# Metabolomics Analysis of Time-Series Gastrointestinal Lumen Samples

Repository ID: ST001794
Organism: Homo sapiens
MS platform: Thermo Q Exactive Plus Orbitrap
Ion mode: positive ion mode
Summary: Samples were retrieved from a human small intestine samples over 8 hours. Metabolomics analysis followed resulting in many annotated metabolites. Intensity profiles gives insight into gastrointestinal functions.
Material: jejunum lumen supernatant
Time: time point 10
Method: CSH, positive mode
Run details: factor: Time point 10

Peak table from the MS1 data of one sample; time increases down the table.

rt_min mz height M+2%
2.93 424.284 2.4e5 -
2.93 555.178 1.8e5 -
2.94 284.296 2.8e5 -
2.97 367.283 1.1e6 -
2.97 719.564 1.4e5 -
2.98 288.923 4.7e5 -
2.98 356.911 2.1e5 -
2.99 220.935 2.3e5 -
2.99 214.113 1.5e5 -
3.00 214.032 5.6e5 -
3.00 196.180 1.6e5 -
3.00 426.359 1.4e5 -
3.01 523.326 5.3e5 -
3.01 588.449 3.9e5 -
3.01 602.465 2.0e5 -
3.01 535.273 1.5e5 -
3.02 226.952 7.6e5 -
3.02 216.924 3.0e5 -
3.02 405.299 1.5e5 -
3.02 158.965 1.4e5 -
3.02 278.894 1.5e5 -
3.02 196.162 1.4e5 -
3.03 430.366 1.1e6 -
3.03 444.381 4.9e5 -
3.03 424.284 3.5e5 -
3.03 341.318 1.9e5 -
3.03 362.928 1.8e5 -
3.03 420.887 1.4e5 -
3.04 250.179 8.5e5 -
3.04 459.418 5.4e5 -
3.04 198.178 2.7e5 -
3.04 343.333 2.6e5 -
3.04 173.133 2.3e5 -
3.04 417.370 2.1e5 -
3.04 334.311 1.5e5 -
3.05 270.244 9.8e5 -
3.05 193.160 3.6e5 -
3.05 211.170 3.3e5 -
3.05 209.155 3.2e5 -
3.05 175.149 3.2e5 -
3.05 388.395 2.9e5 -
3.05 266.174 2.7e5 -
3.05 221.176 2.5e5 -
3.05 208.171 2.4e5 -
3.05 181.159 2.4e5 -
3.05 227.213 2.2e5 -
3.05 191.144 1.6e5 -
3.05 163.149 1.6e5 -
3.06 455.336 9.6e5 -
3.06 214.149 5.5e5 -
3.06 328.322 5.0e5 -
3.06 350.255 2.5e5 -
3.06 497.242 2.3e5 -
3.06 196.160 1.6e5 -
3.06 220.168 1.4e5 -
3.06 713.612 7.6e5 -
3.06 369.353 7.5e5 -
3.06 253.254 6.1e5 -
3.06 236.169 5.6e5 -
3.06 740.549 4.0e5 -
3.06 855.580 3.6e5 -
3.06 773.548 3.1e5 -
3.06 511.285 2.9e5 -
3.06 383.257 2.9e5 -
3.06 429.254 2.5e5 -
3.06 784.688 2.3e5 -
3.06 271.264 2.2e5 -
3.06 741.647 2.2e5 -
3.06 415.343 2.0e5 -
3.06 735.538 1.6e5 -
3.06 798.702 1.4e5 -
3.07 140.069 3.9e5 -
3.08 435.271 1.1e6 -
3.08 552.405 8.2e5 -
3.08 390.359 1.6e5 -
3.09 332.296 1.8e5 -
3.09 242.122 1.8e5 -
3.09 297.263 1.3e5 -
3.10 678.474 1.4e5 -
3.10 474.381 2.2e5 -
3.11 451.305 4.2e5 -
3.11 583.417 1.8e5 -
3.11 395.278 1.8e5 -
3.12 259.149 5.9e5 -
3.12 446.349 3.6e5 -
3.12 142.997 2.3e5 -
3.12 188.055 2.3e5 -
3.12 196.181 1.7e5 -
3.12 283.276 1.6e5 -
3.12 214.958 1.5e5 -
3.12 213.229 1.5e5 -
3.13 214.102 9.4e5 -
3.13 509.385 5.2e5 -
3.13 429.242 1.7e5 -
3.13 278.894 1.7e5 -
3.13 380.287 1.5e5 -
3.13 466.412 1.4e5 -
3.14 453.321 3.4e5 -
3.14 430.915 2.3e5 -
3.14 187.058 1.7e5 -
3.15 226.952 8.3e5 -
3.15 216.924 2.9e5 -
3.15 352.899 1.6e5 -
3.15 422.386 1.5e5 -
3.15 294.940 1.4e5 -
3.15 365.341 1.4e5 -
3.16 455.336 1.1e6 -
3.16 393.300 7.3e5 -
3.16 288.923 4.4e5 -
3.16 214.110 3.0e5 -
3.16 362.928 2.4e5 -
3.16 356.911 2.3e5 -
3.16 450.381 2.3e5 -
3.16 220.935 2.2e5 -
3.16 456.407 2.0e5 -
3.16 415.344 1.8e5 -
3.16 420.887 1.6e5 -
3.16 153.139 1.4e5 -
3.17 214.071 2.4e5 -
3.18 356.281 1.0e6 -
3.18 249.186 8.9e5 -
3.18 363.255 4.9e5 -
3.18 557.270 4.6e5 -
3.18 214.106 4.2e5 -
3.18 265.181 1.7e5 -
3.19 551.252 3.0e5 -
3.19 167.155 1.5e5 -
3.20 483.265 9.2e5 -
3.20 265.254 6.7e5 -
3.20 496.297 3.0e5 -
3.20 318.242 2.9e5 -
3.20 881.570 2.1e5 -
3.20 693.501 1.8e5 -
3.20 608.418 8.2e5 -
3.20 443.350 7.6e5 -
3.20 465.301 6.7e5 -
3.20 460.346 5.6e5 -
3.20 340.395 5.0e5 -
3.20 405.320 4.3e5 -
3.20 756.520 3.9e5 -
3.20 811.573 3.1e5 -
3.21 1225.890 7.0e5 36
3.21 214.146 5.9e5 -
3.21 840.641 3.1e5 -
3.21 524.373 2.9e5 -
3.22 844.600 3.1e5 -
3.22 491.288 2.0e5 -
3.22 506.273 1.8e5 -
3.23 139.124 6.3e5 -
3.23 486.417 5.9e5 -
3.23 198.178 2.7e5 -
3.23 151.097 2.5e5 -
3.23 472.402 2.4e5 -
3.23 180.103 1.5e5 -
3.23 500.433 8.2e5 -
3.24 226.952 9.5e5 -
3.24 288.923 2.8e5 -
3.24 450.359 2.2e5 -
3.24 812.576 1.7e5 -
3.24 200.193 1.7e5 -
3.25 464.375 9.9e5 -
3.25 131.163 4.6e5 -
3.25 216.924 2.8e5 -
3.25 422.327 2.8e5 -
3.25 343.333 2.7e5 -
3.25 362.928 2.0e5 -
3.25 429.242 1.9e5 -
3.25 341.318 1.9e5 -
3.25 283.276 1.5e5 -
3.26 158.965 1.7e5 -
3.26 196.181 1.5e5 -
3.27 747.596 7.0e5 -
3.27 549.379 5.2e5 -
3.27 803.546 1.8e5 -
3.27 544.423 1.4e5 -
3.27 310.312 1.1e6 -
3.27 140.069 1.1e6 -
3.27 320.257 6.8e5 -
3.27 300.146 4.7e5 -
3.27 607.361 4.6e5 -
3.27 518.324 4.4e5 -
3.27 367.283 4.2e5 -
3.27 142.004 4.2e5 -
3.27 824.569 3.8e5 -
3.27 187.062 3.0e5 -
3.27 200.075 2.8e5 -
3.27 638.466 2.6e5 -
3.27 643.421 2.5e5 -
3.27 740.524 1.5e5 -
3.28 425.307 1.1e6 -
3.28 369.353 6.8e5 -
3.28 125.987 6.6e5 -
3.28 580.423 6.5e5 -
3.28 570.403 5.8e5 -
3.28 603.353 3.6e5 -
3.28 447.289 3.3e5 -
3.28 598.398 2.9e5 -
3.28 167.013 2.7e5 -
3.28 575.358 2.7e5 -
3.28 655.489 2.2e5 -
3.28 258.099 2.0e5 -
3.28 318.302 1.9e5 -
3.28 346.312 1.8e5 -
3.29 378.210 9.1e5 70
3.29 280.265 7.3e5 -
3.29 620.455 6.8e5 -
3.29 496.342 6.0e5 -
3.29 582.379 5.0e5 -
3.29 625.410 4.8e5 -
3.29 218.152 3.8e5 -
3.29 447.346 3.8e5 -
3.29 604.360 3.3e5 -
3.29 396.234 2.8e5 -
3.29 756.521 2.7e5 -
3.29 382.206 2.5e5 -
3.29 186.045 2.3e5 -
3.29 503.372 2.2e5 -
3.29 390.281 2.0e5 -
3.29 346.261 1.9e5 -
3.29 141.959 1.8e5 -
3.29 145.018 1.5e5 -
3.29 337.184 1.4e5 -
3.30 282.280 1.0e6 -
3.30 236.169 9.7e5 -
3.30 304.262 8.9e5 -
3.30 609.486 8.1e5 -
3.30 631.468 7.7e5 -
3.30 357.338 7.3e5 -
3.30 367.217 7.2e5 -
3.30 760.521 7.1e5 -
3.30 782.504 7.0e5 -
3.30 804.486 5.5e5 -
3.30 777.549 5.0e5 -
3.30 743.561 4.0e5 -
3.30 395.216 3.9e5 -
3.30 279.306 3.9e5 -
3.30 524.373 3.6e5 -
3.30 353.268 3.5e5 -
3.30 357.301 2.9e5 -
3.30 300.291 2.9e5 -
3.30 374.328 2.8e5 -
3.30 408.244 2.4e5 -
3.30 187.058 2.4e5 -
3.30 142.997 2.3e5 -
3.30 298.275 2.3e5 -
3.30 283.265 2.1e5 -
3.30 241.174 1.9e5 -
3.30 294.244 1.9e5 -
3.30 380.248 1.8e5 -
3.30 377.268 1.7e5 -
3.30 591.386 1.6e5 -
3.30 343.203 1.6e5 -
3.30 714.509 1.6e5 -
3.30 625.452 1.4e5 -
3.30 494.363 5.6e5 -
3.30 402.396 4.0e5 -
3.30 336.252 3.4e5 -
3.30 389.199 3.0e5 -
3.30 220.168 2.4e5 -
3.30 265.254 1.7e5 -
3.30 167.035 1.7e5 -
3.30 476.412 1.4e5 -
3.31 721.561 7.8e5 -
3.31 685.538 6.5e5 -
3.31 397.273 6.0e5 -
3.31 489.315 4.6e5 -
3.31 210.111 3.8e5 -
3.31 443.270 3.6e5 -
3.31 679.521 3.4e5 -
3.31 511.297 2.3e5 -
3.31 506.341 2.0e5 -
3.31 481.367 1.8e5 -
3.31 393.237 1.8e5 -
3.31 436.329 1.8e5 -
3.31 297.263 1.7e5 -
3.32 746.599 9.7e5 -
3.32 214.150 5.8e5 -
3.32 773.612 5.7e5 -
3.32 768.581 4.8e5 -
3.32 295.301 2.0e5 -
3.32 196.095 2.0e5 -
3.32 457.187 1.9e5 -
3.32 312.327 1.5e5 -
3.32 196.160 1.5e5 -
3.32 281.268 1.4e5 -
3.32 425.380 1.4e5 -
3.32 180.103 1.4e5 -
3.33 341.307 1.0e6 -
3.33 274.275 4.8e5 -
3.33 769.650 3.4e5 -
3.33 298.312 2.5e5 -
3.33 534.373 2.0e5 -
3.33 394.295 1.6e5 -
3.34 214.031 6.1e5 -
3.34 301.196 1.8e5 -
3.34 525.175 1.6e5 -
3.34 601.374 1.4e5 -
3.34 214.102 9.1e5 -
3.34 596.418 8.1e5 -
3.34 797.575 5.1e5 -
3.34 623.356 1.4e5 -
3.35 214.075 4.8e5 -
3.35 158.965 2.4e5 -
3.35 343.333 2.2e5 -
3.35 121.029 1.7e5 -
3.36 135.102 7.5e5 -
3.37 336.328 6.2e5 -
3.37 565.373 3.3e5 -
3.37 214.037 2.7e5 -
3.37 459.417 2.0e5 -
3.37 381.386 1.5e5 -
3.37 139.124 6.2e5 -
3.37 628.198 3.2e5 -
3.37 198.178 2.7e5 -
3.37 629.198 2.6e5 -
3.37 542.297 2.5e5 -
3.37 224.202 2.2e5 -
3.37 220.935 2.0e5 -
3.37 214.065 1.8e5 -
3.37 196.162 1.3e5 -
3.38 294.940 1.6e5 -
3.38 423.289 1.4e5 -
3.38 214.958 1.4e5 -
3.38 213.228 1.4e5 -
3.39 216.924 3.6e5 -
3.40 310.312 3.2e5 -
3.40 402.360 1.6e5 -
3.40 214.113 1.4e5 -
3.40 142.004 3.2e5 -
3.40 486.346 1.6e5 -
3.41 834.559 2.8e5 -
3.41 295.174 1.9e5 -
3.42 925.524 4.4e5 -
3.42 779.564 3.5e5 -
3.44 214.149 6.6e5 -
3.44 350.307 4.4e5 -
3.45 214.102 9.6e5 -
3.45 701.622 2.9e5 -
3.45 540.891 1.4e5 -
3.45 198.197 1.4e5 -
3.45 362.928 3.9e5 -
3.45 420.887 1.6e5 -
3.45 218.921 1.4e5 -
3.46 834.559 2.8e5 -
3.46 178.123 1.4e5 -
3.47 533.384 3.4e5 -
3.47 528.428 2.7e5 -
3.47 556.460 2.2e5 -
3.47 341.318 1.6e5 -
3.48 568.429 1.7e5 -
3.48 214.116 1.5e5 -
3.48 357.301 1.4e5 -
3.49 196.181 1.6e5 -
3.50 481.256 4.3e5 -
3.50 125.108 3.3e5 -
3.51 121.029 1.0e6 -
3.51 167.034 9.0e5 -
3.51 798.592 7.7e5 -
3.51 762.537 3.8e5 -
3.51 261.150 3.5e5 -
3.51 123.099 2.6e5 -
3.51 191.071 2.5e5 -
3.51 326.343 2.0e5 -
3.51 304.180 1.9e5 -
3.51 123.102 1.4e5 -
3.51 637.372 7.4e5 -
3.51 615.389 6.2e5 -
3.51 449.339 6.1e5 -
3.51 779.564 6.0e5 -
3.52 159.012 8.5e5 -
3.52 705.359 4.3e5 -
3.52 209.082 3.1e5 -
3.52 454.295 3.1e5 -
3.52 773.347 1.7e5 -
3.53 214.106 4.3e5 -
3.53 784.581 1.7e5 -
3.54 388.344 7.1e5 -
3.54 472.438 5.3e5 -
3.54 394.303 4.4e5 -
3.54 458.422 6.7e5 -
3.54 745.576 1.8e5 -
3.57 447.433 3.4e5 -
3.57 405.386 3.2e5 -
3.57 461.448 2.8e5 -
3.57 658.445 1.7e5 -
3.57 139.124 7.5e5 -
3.57 762.537 6.9e5 -
3.57 779.565 3.8e5 -
3.57 395.315 3.3e5 -
3.57 454.295 2.2e5 -
3.57 784.519 1.5e5 -
3.57 180.160 1.4e5 -
3.58 214.075 5.1e5 -
3.58 214.030 3.8e5 -
3.58 356.911 2.3e5 -
3.58 196.181 1.7e5 -
3.58 424.899 1.5e5 -
3.59 580.436 1.7e5 -
3.59 805.553 1.4e5 -
3.60 490.428 7.1e5 -
